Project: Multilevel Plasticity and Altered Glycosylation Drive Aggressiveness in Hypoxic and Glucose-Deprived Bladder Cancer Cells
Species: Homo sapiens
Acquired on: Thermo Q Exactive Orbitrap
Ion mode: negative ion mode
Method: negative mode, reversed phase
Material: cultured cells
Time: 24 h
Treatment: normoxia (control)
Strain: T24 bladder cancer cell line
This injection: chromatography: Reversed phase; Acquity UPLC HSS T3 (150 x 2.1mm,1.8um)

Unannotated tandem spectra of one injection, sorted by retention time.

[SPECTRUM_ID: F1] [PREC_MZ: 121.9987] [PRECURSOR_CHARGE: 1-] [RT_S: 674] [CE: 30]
[61.9871,100]
[96.0195,68]
[79.9563,18]
[64.0057,9]
//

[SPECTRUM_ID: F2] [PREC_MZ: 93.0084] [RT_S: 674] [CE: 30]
[65.9973,100]
[93.0084,76]
[65.0133,39]
[51.6016,2]
//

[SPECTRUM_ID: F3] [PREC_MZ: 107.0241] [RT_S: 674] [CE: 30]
[65.0133,100]
[107.0243,30]
[64.0055,3]
//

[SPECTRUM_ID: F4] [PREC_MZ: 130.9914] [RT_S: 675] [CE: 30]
[61.9871,100]
[130.9922,2]
//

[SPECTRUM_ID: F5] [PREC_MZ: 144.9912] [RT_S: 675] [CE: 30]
[80.9946,100]
[115.9201,28]
[94.0037,16]
[144.9913,11]
[66.0086,10]
[90.0089,5]
[118.0150,5]
[65.9973,4]
[62.9876,4]
[79.9560,4]
//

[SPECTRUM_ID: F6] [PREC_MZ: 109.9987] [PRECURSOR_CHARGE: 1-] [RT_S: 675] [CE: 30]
[109.9986,100]
[99.9247,7]
[80.9641,2]
[65.9972,2]
[101.0934,1]
[88.1152,1]
//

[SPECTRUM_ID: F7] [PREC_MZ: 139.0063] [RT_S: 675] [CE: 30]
[96.9591,100]
[139.0063,26]
[97.9303,21]
//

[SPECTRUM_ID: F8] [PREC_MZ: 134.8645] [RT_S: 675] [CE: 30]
[134.8651,100]
[99.9251,36]
//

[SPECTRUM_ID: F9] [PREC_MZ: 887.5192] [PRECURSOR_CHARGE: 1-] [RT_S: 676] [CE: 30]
[230.1410,100]
[164.9102,61]
[659.6336,45]
[478.7439,37]
[478.4985,34]
[788.1795,32]
[196.8769,32]
[431.9419,32]
[262.7948,25]
[164.8563,24]
//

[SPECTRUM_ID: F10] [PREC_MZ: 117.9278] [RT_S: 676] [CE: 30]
[66.0086,100]
[117.9278,9]
//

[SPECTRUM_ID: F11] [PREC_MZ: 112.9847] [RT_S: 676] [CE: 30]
[68.9946,100]
[112.9847,3]
//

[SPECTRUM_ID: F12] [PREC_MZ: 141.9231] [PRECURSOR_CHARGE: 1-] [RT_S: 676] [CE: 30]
[99.9248,100]
[109.9332,14]
[100.9250,7]
[141.9230,6]
//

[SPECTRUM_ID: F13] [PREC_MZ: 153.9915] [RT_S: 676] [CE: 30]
[87.9994,100]
[153.9917,62]
[127.0253,33]
[85.0033,24]
[96.9593,5]
[103.9943,3]
[112.9361,3]
[55.0786,2]
[84.9495,2]
//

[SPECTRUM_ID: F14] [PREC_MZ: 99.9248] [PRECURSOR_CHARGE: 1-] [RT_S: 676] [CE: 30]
[99.9249,100]
[69.0802,1]
[58.0643,1]
[50.0316,1]
//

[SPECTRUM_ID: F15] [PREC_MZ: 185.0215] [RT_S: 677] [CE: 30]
[90.0087,100]
[185.0217,23]
[66.0085,7]
[158.0467,4]
[164.9081,3]
[91.0123,2]
[118.0153,2]
//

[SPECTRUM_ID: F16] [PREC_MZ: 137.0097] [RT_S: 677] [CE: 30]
[109.9986,100]
[137.0099,73]
[66.0084,66]
[77.9642,61]
[99.9247,59]
[109.0030,58]
[65.9973,27]
[80.9637,21]
[79.9561,18]
[65.0133,17]
//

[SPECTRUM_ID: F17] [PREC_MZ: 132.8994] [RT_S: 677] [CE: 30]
[132.8995,100]
[68.9945,44]
[115.9200,43]
[90.0088,17]
[112.9844,9]
[106.0040,8]
[77.0134,4]
[65.9635,4]
[91.8618,4]
[58.9567,3]
//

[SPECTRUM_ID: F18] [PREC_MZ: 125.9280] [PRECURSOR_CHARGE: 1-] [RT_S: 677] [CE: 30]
[125.9281,100]
[94.9791,1]
[54.9561,1]
//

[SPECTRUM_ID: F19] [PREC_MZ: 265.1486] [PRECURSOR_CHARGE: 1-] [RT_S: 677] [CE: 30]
[265.1489,100]
[96.9591,82]
[164.9050,2]
//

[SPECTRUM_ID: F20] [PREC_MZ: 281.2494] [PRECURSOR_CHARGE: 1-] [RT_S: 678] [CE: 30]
[281.2496,100]
[164.9036,2]
[213.2079,2]
[54.0323,1]
//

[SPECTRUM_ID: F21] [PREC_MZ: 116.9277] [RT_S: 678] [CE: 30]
[116.9277,100]
[66.0086,51]
[99.9248,24]
[90.0088,9]
[100.9250,3]
//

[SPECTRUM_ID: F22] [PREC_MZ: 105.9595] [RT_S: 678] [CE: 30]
[105.9595,100]
[65.0133,9]
[90.8839,1]
[73.0377,1]
//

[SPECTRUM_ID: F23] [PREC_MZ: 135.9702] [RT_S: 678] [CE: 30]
[135.9704,100]
[80.9642,19]
[66.0086,17]
[65.0134,16]
[93.0198,15]
[65.9972,9]
[87.9992,7]
[79.9563,4]
[105.9595,3]
[99.9248,3]
//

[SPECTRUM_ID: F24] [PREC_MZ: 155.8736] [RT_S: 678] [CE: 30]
[57.9745,100]
[155.8738,80]
[80.9641,28]
[85.0032,26]
[77.0055,20]
[93.0005,5]
[113.9251,3]
[108.9900,3]
[75.9922,2]
[55.0524,2]
//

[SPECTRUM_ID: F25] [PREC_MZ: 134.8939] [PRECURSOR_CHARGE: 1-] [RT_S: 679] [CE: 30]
[134.8940,100]
[99.9247,4]
[65.0131,1]
[80.9640,1]
[66.0086,1]
[65.9974,1]
[93.0192,1]
[105.9657,1]
//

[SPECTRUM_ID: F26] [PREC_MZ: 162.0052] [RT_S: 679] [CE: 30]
[115.9199,100]
[118.0151,77]
[66.0086,52]
[61.9872,16]
[116.9199,9]
[118.9917,7]
//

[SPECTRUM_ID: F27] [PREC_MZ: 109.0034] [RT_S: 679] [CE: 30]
[109.0034,100]
[99.9251,67]
[81.9922,62]
[65.0133,51]
[79.9794,38]
[79.9646,33]
//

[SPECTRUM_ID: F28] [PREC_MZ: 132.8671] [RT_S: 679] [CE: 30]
[132.8670,100]
[68.9945,32]
[115.9201,26]
[65.9972,12]
[112.9846,11]
[90.0086,7]
[77.0134,6]
[106.0036,5]
[61.9872,3]
[115.0030,3]
//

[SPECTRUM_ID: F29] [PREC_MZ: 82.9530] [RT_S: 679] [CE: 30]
[82.9530,100]
[66.9580,6]
//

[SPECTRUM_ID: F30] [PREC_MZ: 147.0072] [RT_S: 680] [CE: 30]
[61.9872,100]
//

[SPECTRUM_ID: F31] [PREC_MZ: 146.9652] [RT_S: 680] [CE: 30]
[61.9872,100]
//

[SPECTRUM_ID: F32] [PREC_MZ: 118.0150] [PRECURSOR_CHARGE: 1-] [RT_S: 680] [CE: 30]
[66.0086,100]
[118.0152,72]
//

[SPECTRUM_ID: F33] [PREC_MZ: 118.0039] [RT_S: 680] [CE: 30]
[66.0086,100]
[118.0040,18]
//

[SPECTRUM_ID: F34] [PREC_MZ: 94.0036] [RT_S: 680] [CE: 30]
[94.0036,100]
[66.0086,31]
[79.9565,16]
[65.9974,9]
[67.0008,9]
[64.0056,8]
[50.8986,6]
//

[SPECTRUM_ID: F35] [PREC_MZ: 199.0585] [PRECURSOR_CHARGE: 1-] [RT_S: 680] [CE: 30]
[61.9872,100]
[164.9093,3]
[118.0041,3]
//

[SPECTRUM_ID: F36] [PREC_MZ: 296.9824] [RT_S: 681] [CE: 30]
[112.9847,100]
[68.9946,73]
[164.9142,8]
[67.9775,5]
[174.1643,5]
[81.0759,5]
[164.8606,5]
[50.9204,4]
[50.9115,4]
//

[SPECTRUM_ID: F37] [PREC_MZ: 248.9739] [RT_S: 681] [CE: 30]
[248.9741,100]
[164.9058,5]
[232.0886,4]
[164.9688,4]
[61.9695,4]
[169.1019,4]
[163.1811,4]
[164.9570,4]
[106.0786,4]
//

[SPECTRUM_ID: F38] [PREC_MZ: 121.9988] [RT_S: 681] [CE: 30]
[61.9872,100]
[96.0195,98]
[79.9560,31]
[121.9988,20]
[94.9794,15]
[79.8873,13]
//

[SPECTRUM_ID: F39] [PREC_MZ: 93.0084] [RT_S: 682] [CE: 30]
[65.9973,100]
[93.0084,73]
[65.0133,45]
//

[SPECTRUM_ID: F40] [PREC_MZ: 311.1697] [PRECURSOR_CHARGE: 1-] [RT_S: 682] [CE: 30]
[311.1700,100]
[183.0121,25]
[197.0280,9]
[164.9044,8]
[52.9911,4]
//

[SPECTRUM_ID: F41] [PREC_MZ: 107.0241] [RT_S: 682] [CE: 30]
[65.0133,100]
[107.0244,42]
[66.0086,3]
[59.0766,2]
//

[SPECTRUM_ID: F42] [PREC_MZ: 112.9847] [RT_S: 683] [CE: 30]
[68.9945,100]
[112.9847,3]
//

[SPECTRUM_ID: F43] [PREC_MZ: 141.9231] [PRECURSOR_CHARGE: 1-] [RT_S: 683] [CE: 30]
[99.9249,100]
[109.9331,15]
[100.9249,6]
[141.9233,5]
//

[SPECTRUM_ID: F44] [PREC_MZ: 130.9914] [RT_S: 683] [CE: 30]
[61.9871,100]
//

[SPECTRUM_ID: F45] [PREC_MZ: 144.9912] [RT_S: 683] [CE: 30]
[80.9947,100]
[115.9199,24]
[66.0085,21]
[94.0037,14]
[65.9972,7]
[144.9914,6]
[80.9642,5]
[62.9875,5]
[79.9561,5]
[90.0086,4]
//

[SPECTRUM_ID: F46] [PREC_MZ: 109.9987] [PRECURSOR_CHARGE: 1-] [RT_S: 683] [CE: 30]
[109.9988,100]
[65.9973,5]
[99.9249,5]
[66.0085,2]
[51.9821,1]
//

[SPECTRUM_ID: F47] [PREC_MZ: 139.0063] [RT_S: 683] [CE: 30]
[96.9591,100]
[139.0065,36]
[97.9304,17]
//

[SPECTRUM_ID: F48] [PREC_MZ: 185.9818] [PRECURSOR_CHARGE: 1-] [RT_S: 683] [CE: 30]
[90.0087,100]
[66.0086,15]
[118.0151,15]
[164.9051,12]
[91.0125,10]
[164.8584,7]
[61.0544,6]
[73.9352,6]
//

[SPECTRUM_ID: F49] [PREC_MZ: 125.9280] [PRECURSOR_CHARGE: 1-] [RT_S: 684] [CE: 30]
[125.9281,100]
[92.6283,1]
[80.0244,1]
//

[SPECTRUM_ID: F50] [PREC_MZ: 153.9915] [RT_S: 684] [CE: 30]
[87.9994,100]
[153.9916,65]
[127.0255,27]
[85.0031,22]
//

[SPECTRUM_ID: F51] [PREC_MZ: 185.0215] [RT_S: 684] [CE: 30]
[90.0087,100]
[185.0219,24]
[66.0085,6]
[164.9115,3]
[157.0267,3]
[158.0105,2]
[158.0468,2]
//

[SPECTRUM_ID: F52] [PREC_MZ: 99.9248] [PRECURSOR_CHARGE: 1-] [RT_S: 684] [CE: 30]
[99.9248,100]
[92.9509,1]
//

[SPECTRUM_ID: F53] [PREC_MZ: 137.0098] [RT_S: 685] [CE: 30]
[137.0098,100]
[66.0084,96]
[65.9971,82]
[109.0033,76]
[109.9984,72]
[77.9643,60]
[79.9560,27]
[99.9248,25]
[80.9640,23]
[70.9926,16]
//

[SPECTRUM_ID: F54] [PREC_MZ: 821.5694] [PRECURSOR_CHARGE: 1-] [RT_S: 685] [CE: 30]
[61.9871,100]
[281.2499,6]
[659.6241,6]
[164.9076,5]
[302.1761,3]
[71.0663,2]
//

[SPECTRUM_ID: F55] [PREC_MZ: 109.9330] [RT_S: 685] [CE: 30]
[99.9248,100]
[65.9974,31]
[66.0085,18]
//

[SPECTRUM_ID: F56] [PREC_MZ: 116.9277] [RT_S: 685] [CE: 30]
[116.9277,100]
[66.0086,83]
[99.9249,27]
[90.0087,14]
[100.9248,3]
//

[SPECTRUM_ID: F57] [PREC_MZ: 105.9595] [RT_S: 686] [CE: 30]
[105.9595,100]
[65.0134,8]
[97.6778,1]
[80.3719,1]
//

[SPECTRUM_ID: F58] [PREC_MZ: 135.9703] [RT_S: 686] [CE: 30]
[135.9704,100]
[65.0133,23]
[80.9641,22]
[93.0196,17]
[66.0086,16]
[87.9995,9]
[105.9594,8]
[109.0033,4]
[65.9974,4]
[79.9562,4]
//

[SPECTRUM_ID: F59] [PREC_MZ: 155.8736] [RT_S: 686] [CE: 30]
[57.9745,100]
[155.8738,88]
[80.9640,37]
[85.0033,22]
[77.0054,20]
[113.9255,7]
[93.0006,5]
[79.9560,3]
[112.9373,3]
//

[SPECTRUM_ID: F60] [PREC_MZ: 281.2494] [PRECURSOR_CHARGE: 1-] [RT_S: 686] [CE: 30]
[281.2498,100]
[208.7847,5]
[164.9636,5]
[84.9154,4]
[65.0794,3]
//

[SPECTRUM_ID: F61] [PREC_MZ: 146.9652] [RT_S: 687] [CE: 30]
[61.9872,100]
//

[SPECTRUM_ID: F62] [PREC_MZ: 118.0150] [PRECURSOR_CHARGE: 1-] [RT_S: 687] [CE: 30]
[66.0086,100]
[118.0150,82]
//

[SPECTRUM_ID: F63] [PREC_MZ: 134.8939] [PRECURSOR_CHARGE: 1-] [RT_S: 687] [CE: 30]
[134.8940,100]
[99.9246,4]
[65.0132,3]
[80.9641,1]
[105.9597,1]
[66.0086,1]
[83.0238,1]
[87.9991,1]
//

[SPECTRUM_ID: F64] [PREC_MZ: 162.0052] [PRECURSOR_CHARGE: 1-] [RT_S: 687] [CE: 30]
[118.0151,100]
[115.9198,86]
[66.0086,69]
[61.9871,23]
[118.9916,9]
[116.9200,7]
//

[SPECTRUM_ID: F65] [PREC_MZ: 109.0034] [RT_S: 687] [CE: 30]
[109.0033,100]
[99.9252,68]
[65.0131,28]
[81.9924,24]
[66.0085,16]
//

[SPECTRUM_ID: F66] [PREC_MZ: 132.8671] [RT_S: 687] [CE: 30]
[132.8672,100]
[68.9946,22]
[115.9198,18]
[90.0087,10]
[65.9972,7]
[61.9869,5]
[77.0134,4]
[112.9848,4]
[106.0401,4]
[75.9334,3]
//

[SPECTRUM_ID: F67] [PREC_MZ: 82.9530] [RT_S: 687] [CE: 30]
[82.9531,100]
[66.9581,6]
//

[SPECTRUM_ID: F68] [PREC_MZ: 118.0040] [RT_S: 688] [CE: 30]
[66.0086,100]
[118.0040,17]
//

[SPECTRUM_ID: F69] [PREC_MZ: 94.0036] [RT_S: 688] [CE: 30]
[94.0037,100]
[66.0086,33]
[79.9560,11]
[65.9972,9]
[82.8708,4]
//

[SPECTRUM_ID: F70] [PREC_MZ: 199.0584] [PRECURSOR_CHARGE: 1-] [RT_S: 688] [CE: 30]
[61.9872,100]
[118.0038,11]
[164.9103,5]
[164.9645,3]
//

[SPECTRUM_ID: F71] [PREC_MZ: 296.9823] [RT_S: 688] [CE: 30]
[112.9847,100]
[68.9946,64]
[164.9113,14]
[183.0120,10]
[164.9615,9]
[220.8716,7]
//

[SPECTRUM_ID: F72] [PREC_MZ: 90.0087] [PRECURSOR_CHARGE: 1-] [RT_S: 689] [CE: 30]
[90.0087,100]
[76.0536,1]
[74.9439,1]
//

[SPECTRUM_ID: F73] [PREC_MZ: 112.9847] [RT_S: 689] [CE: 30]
[68.9946,100]
[112.9848,3]
//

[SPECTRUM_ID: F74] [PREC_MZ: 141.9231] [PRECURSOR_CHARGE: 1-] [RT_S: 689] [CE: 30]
[99.9248,100]
[109.9330,16]
[100.9249,7]
[141.9231,6]
//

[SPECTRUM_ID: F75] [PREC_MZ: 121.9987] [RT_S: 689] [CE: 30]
[61.9872,100]
[96.0193,74]
[79.9562,22]
//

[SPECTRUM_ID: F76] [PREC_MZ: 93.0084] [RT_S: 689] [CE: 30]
[65.9974,100]
[93.0084,61]
[65.0133,35]
//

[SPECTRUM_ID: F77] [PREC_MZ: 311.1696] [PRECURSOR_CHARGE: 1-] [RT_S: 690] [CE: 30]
[311.1700,100]
[183.0122,34]
[164.9054,4]
[306.9164,2]
[263.7183,2]
[119.0503,2]
//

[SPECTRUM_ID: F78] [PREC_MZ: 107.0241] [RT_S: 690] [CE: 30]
[65.0133,100]
[107.0241,44]
[77.7494,3]
[68.6490,3]
[67.8090,3]
//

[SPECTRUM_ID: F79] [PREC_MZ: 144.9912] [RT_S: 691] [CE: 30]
[80.9946,100]
[94.0036,19]
[115.9199,15]
[90.0087,14]
[66.0085,13]
[65.9973,13]
[79.9561,6]
[132.0072,6]
[81.9521,5]
[80.9640,5]
//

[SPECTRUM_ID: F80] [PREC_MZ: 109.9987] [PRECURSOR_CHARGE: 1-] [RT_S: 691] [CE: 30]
[109.9987,100]
[65.9972,6]
[99.9249,5]
[64.0054,1]
//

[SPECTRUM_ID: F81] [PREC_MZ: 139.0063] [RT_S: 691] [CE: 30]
[96.9591,100]
[139.0065,30]
[97.9304,18]
//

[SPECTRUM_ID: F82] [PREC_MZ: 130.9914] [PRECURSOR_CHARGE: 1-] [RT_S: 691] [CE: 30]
[61.9871,100]
[65.9973,3]
//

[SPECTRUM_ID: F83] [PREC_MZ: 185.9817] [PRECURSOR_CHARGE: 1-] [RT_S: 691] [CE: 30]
[90.0088,100]
[118.0150,26]
[66.0086,12]
[91.0119,8]
[164.9141,8]
[91.0060,7]
[122.0442,4]
[66.0857,4]
//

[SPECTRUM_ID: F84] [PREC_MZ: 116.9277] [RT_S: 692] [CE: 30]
[66.0085,100]
[116.9277,88]
[99.9248,23]
[90.0087,16]
[100.9249,2]
//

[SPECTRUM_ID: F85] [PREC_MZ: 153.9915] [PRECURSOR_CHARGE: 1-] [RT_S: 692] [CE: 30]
[87.9994,100]
[153.9917,59]
[85.0034,12]
[127.0254,11]
[89.0030,2]
//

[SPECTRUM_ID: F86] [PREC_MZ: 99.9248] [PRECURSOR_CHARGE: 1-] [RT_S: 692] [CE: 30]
[99.9248,100]
[73.9664,1]
//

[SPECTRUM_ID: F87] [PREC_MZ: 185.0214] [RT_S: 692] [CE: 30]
[90.0088,100]
[185.0215,21]
[66.0086,3]
[158.0106,3]
[91.0121,2]
[164.9107,2]
//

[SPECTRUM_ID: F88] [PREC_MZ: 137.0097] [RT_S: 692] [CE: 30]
[109.9989,100]
[66.0084,75]
[109.0035,72]
[137.0095,60]
[65.9972,54]
[77.9642,48]
[95.9750,26]
[99.9247,24]
[79.9564,24]
[65.0131,17]
//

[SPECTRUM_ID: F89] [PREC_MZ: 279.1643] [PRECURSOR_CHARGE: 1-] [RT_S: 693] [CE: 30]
[279.1641,100]
[96.9592,77]
[164.9098,9]
[213.1619,4]
[50.9656,4]
//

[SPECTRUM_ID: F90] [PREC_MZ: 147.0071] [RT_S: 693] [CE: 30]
[61.9872,100]
//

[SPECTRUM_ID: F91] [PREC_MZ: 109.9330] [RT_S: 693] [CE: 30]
[99.9249,100]
[65.9973,72]
[66.0085,19]
[96.9558,15]
//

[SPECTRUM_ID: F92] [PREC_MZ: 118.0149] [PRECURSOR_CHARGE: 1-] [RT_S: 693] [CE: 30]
[66.0086,100]
[118.0151,72]
//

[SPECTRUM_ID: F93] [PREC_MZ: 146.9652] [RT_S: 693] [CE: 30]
[61.9872,100]
//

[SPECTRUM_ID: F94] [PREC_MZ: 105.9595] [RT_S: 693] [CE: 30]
[105.9595,100]
[65.0132,6]
[50.9084,1]
//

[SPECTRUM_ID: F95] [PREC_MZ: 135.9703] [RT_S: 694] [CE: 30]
[135.9703,100]
[80.9640,20]
[65.0134,17]
[66.0086,14]
[87.9995,14]
[93.0200,11]
[65.9972,8]
[105.9596,7]
[109.0034,4]
[109.9986,3]
//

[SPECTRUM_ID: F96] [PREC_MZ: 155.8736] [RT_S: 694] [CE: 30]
[57.9745,100]
[155.8739,82]
[80.9641,48]
[77.0056,29]
[85.0034,24]
[93.0005,8]
[123.9337,7]
[113.9256,4]
[112.9365,4]
[115.9014,4]
//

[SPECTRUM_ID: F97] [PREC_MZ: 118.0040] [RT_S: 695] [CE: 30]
[66.0086,100]
[118.0040,16]
//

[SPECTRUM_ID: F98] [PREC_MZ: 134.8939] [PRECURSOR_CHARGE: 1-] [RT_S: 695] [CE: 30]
[134.8940,100]
[99.9248,4]
[87.9993,2]
[65.0132,2]
[80.9640,2]
[90.0090,1]
[66.0083,1]
[93.0197,1]
[83.0241,1]
[105.9595,1]
//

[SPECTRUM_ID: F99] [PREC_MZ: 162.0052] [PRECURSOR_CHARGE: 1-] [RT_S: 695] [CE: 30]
[118.0152,100]
[66.0086,62]
[115.9199,51]
[61.9872,13]
[118.9917,8]
[116.9200,3]
//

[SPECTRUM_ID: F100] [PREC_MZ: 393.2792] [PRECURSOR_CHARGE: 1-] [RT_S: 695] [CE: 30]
[164.8902,100]
[164.9019,98]
[390.2175,98]
[358.3458,96]
[164.8672,87]
[149.1074,79]
[65.9178,73]
//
